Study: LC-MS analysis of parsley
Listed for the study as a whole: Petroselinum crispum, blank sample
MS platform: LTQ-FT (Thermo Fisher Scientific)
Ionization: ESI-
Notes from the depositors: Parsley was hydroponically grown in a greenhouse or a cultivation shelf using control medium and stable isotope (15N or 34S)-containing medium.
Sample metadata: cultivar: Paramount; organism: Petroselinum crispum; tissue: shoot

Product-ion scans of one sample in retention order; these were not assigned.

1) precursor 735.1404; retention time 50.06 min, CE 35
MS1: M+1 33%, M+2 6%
m=559.565 i=8
m=615.374 i=13
m=647.167 i=100
m=690.952 i=16
m=704.411 i=4
m=716.781 i=6
m=717.463 i=6

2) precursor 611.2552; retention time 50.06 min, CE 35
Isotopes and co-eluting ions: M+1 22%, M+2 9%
m=467.377 i=100
m=509.371 i=60
m=549.344 i=12

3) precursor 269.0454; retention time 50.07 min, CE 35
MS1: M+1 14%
m=149.054 i=24
m=150.943 i=11
m=159.126 i=5
m=169.129 i=6
m=179.966 i=6
m=181.113 i=5
m=182.204 i=6
m=183.098 i=14
m=184.123 i=4
m=184.980 i=5
m=197.110 i=20
m=201.100 i=26
m=224.036 i=13
m=225.141 i=87
m=226.018 i=9
m=227.073 i=15
m=241.151 i=5
m=269.042 i=100

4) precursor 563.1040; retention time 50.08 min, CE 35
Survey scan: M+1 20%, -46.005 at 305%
m=269.162 i=100
m=311.026 i=4
m=431.238 i=29
m=443.239 i=5

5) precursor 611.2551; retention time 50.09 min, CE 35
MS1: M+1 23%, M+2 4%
m=467.293 i=100
m=509.318 i=51
m=549.349 i=13

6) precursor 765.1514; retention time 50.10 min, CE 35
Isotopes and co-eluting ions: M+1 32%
m=617.271 i=16
m=635.315 i=4
m=677.146 i=100
m=721.053 i=4

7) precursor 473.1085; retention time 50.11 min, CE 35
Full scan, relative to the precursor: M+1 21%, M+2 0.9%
m=268.096 i=32
m=269.061 i=100
m=270.066 i=17
m=311.184 i=6

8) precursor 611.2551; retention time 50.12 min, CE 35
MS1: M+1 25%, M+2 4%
m=467.298 i=100
m=509.298 i=56
m=549.333 i=12

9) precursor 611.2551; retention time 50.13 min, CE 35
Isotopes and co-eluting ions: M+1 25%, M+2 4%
m=467.308 i=100
m=468.375 i=22
m=509.279 i=44
m=510.335 i=13
m=549.347 i=12

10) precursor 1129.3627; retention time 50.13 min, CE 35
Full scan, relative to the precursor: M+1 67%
m=859.528 i=96
m=1039.199 i=100

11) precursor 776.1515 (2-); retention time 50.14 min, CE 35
m=547.410 i=29
m=564.226 i=21
m=606.360 i=27
m=614.359 i=43
m=615.414 i=30
m=642.097 i=74
m=686.027 i=71
m=690.059 i=66
m=696.297 i=20
m=716.440 i=25
m=727.530 i=23
m=732.195 i=100
m=739.665 i=24
m=755.477 i=30
m=757.228 i=45
m=758.230 i=87
m=945.592 i=23
m=1232.928 i=33

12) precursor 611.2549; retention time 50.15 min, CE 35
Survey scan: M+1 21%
m=467.307 i=100
m=468.323 i=24
m=509.294 i=52
m=510.315 i=14
m=549.333 i=12

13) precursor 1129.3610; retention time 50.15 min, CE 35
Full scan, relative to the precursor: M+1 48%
m=525.469 i=48
m=563.102 i=100
m=688.495 i=26
m=1022.514 i=14
m=1043.507 i=82
m=1097.590 i=65
m=1107.648 i=36

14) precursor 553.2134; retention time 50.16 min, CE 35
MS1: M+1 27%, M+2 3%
m=373.219 i=5
m=509.291 i=100
m=531.054 i=4
m=535.296 i=6

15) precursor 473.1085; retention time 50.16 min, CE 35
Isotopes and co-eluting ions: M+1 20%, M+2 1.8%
m=268.196 i=40
m=269.100 i=100
m=270.097 i=14
m=311.070 i=6

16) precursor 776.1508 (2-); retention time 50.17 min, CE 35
m=255.250 i=24
m=269.208 i=25
m=375.029 i=16
m=552.137 i=14
m=563.394 i=32
m=599.320 i=42
m=606.403 i=12
m=613.444 i=100
m=641.883 i=47
m=667.370 i=13
m=687.630 i=23
m=715.703 i=11
m=730.698 i=24
m=731.304 i=69
m=732.421 i=29
m=744.269 i=12
m=757.298 i=42
m=758.528 i=26

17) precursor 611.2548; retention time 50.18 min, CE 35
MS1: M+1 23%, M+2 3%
m=467.296 i=100
m=468.382 i=28
m=509.332 i=55
m=510.278 i=17
m=549.309 i=9
m=550.327 i=4

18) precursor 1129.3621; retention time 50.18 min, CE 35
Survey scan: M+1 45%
m=399.019 i=23
m=416.936 i=33
m=525.329 i=14
m=805.450 i=21
m=809.127 i=23
m=1009.383 i=51
m=1049.296 i=17
m=1053.247 i=100
m=1112.017 i=11

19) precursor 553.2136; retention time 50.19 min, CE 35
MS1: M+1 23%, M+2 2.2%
m=343.393 i=4
m=509.293 i=100

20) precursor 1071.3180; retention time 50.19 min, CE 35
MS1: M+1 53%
m=514.194 i=45
m=524.443 i=16
m=545.225 i=28
m=613.396 i=68
m=630.710 i=42
m=681.428 i=61
m=727.949 i=34
m=847.487 i=43
m=859.947 i=100
m=891.358 i=24
m=893.264 i=36
m=906.499 i=47
m=949.726 i=29
m=985.724 i=93
m=1027.074 i=63
m=1040.759 i=71
m=1053.476 i=53

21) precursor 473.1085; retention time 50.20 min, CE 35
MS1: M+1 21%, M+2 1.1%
m=268.071 i=32
m=269.109 i=100
m=270.094 i=14
m=311.100 i=6

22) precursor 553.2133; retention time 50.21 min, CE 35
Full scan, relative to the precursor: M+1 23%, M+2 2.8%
m=343.342 i=3
m=391.695 i=3
m=509.425 i=100
m=523.205 i=4
m=535.403 i=7

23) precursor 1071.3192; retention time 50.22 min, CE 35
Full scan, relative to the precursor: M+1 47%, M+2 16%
m=509.333 i=53
m=523.319 i=45
m=553.430 i=10
m=599.970 i=17
m=629.315 i=10
m=659.472 i=32
m=671.482 i=11
m=881.354 i=62
m=897.249 i=28
m=1051.769 i=61
m=1053.078 i=100

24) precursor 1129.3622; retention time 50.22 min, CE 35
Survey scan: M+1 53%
m=521.070 i=63
m=578.335 i=32
m=611.730 i=54
m=660.380 i=23
m=800.099 i=46
m=894.619 i=70
m=946.646 i=14
m=951.437 i=77
m=1040.329 i=48
m=1042.479 i=90
m=1044.036 i=81
m=1094.136 i=41
m=1108.627 i=40
m=1111.653 i=100
m=1112.380 i=43

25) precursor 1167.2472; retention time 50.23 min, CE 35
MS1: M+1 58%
m=541.233 i=15
m=545.405 i=88
m=571.424 i=17
m=631.291 i=15
m=648.540 i=48
m=683.099 i=23
m=707.615 i=12
m=739.954 i=10
m=811.554 i=6
m=823.587 i=23
m=1004.528 i=98
m=1039.128 i=50
m=1079.115 i=34
m=1148.481 i=92
m=1149.497 i=100

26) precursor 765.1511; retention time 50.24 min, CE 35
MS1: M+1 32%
m=618.248 i=16
m=636.339 i=5
m=677.198 i=11
m=678.153 i=100
m=721.815 i=9

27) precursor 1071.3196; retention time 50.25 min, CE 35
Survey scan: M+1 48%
m=369.155 i=22
m=439.453 i=100
m=479.384 i=43
m=507.377 i=45
m=667.098 i=47
m=733.661 i=18
m=895.469 i=86
m=963.154 i=13
m=1011.332 i=71
m=1012.759 i=39
m=1027.565 i=62

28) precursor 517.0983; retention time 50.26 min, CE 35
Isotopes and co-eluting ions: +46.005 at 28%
m=162.034 i=28
m=190.980 i=26
m=270.120 i=57
m=271.037 i=17
m=300.207 i=15
m=314.108 i=100
m=315.095 i=30
m=320.309 i=16
m=342.320 i=17
m=354.144 i=17
m=360.151 i=28
m=373.320 i=20
m=421.374 i=18
m=473.397 i=89
m=474.155 i=50
m=491.172 i=47
m=499.535 i=32
m=500.433 i=18

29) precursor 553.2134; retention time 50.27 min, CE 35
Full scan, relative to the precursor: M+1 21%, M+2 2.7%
m=331.292 i=13
m=380.456 i=6
m=384.001 i=11
m=389.262 i=14
m=400.237 i=7
m=417.423 i=7
m=422.297 i=6
m=458.867 i=9
m=493.418 i=16
m=494.707 i=11
m=495.497 i=6
m=506.442 i=30
m=508.931 i=59
m=510.474 i=100
m=522.133 i=10
m=526.326 i=9
m=535.359 i=30
m=539.308 i=9

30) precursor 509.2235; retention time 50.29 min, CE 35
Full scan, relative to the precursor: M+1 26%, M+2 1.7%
m=175.098 i=13
m=223.215 i=11
m=241.073 i=19
m=285.251 i=7
m=291.229 i=39
m=329.244 i=45
m=333.111 i=5
m=347.338 i=12
m=387.346 i=6
m=391.293 i=6
m=403.204 i=5
m=405.273 i=98
m=423.299 i=8
m=449.286 i=100
m=465.201 i=33
m=467.319 i=68
m=473.440 i=6
m=491.433 i=32
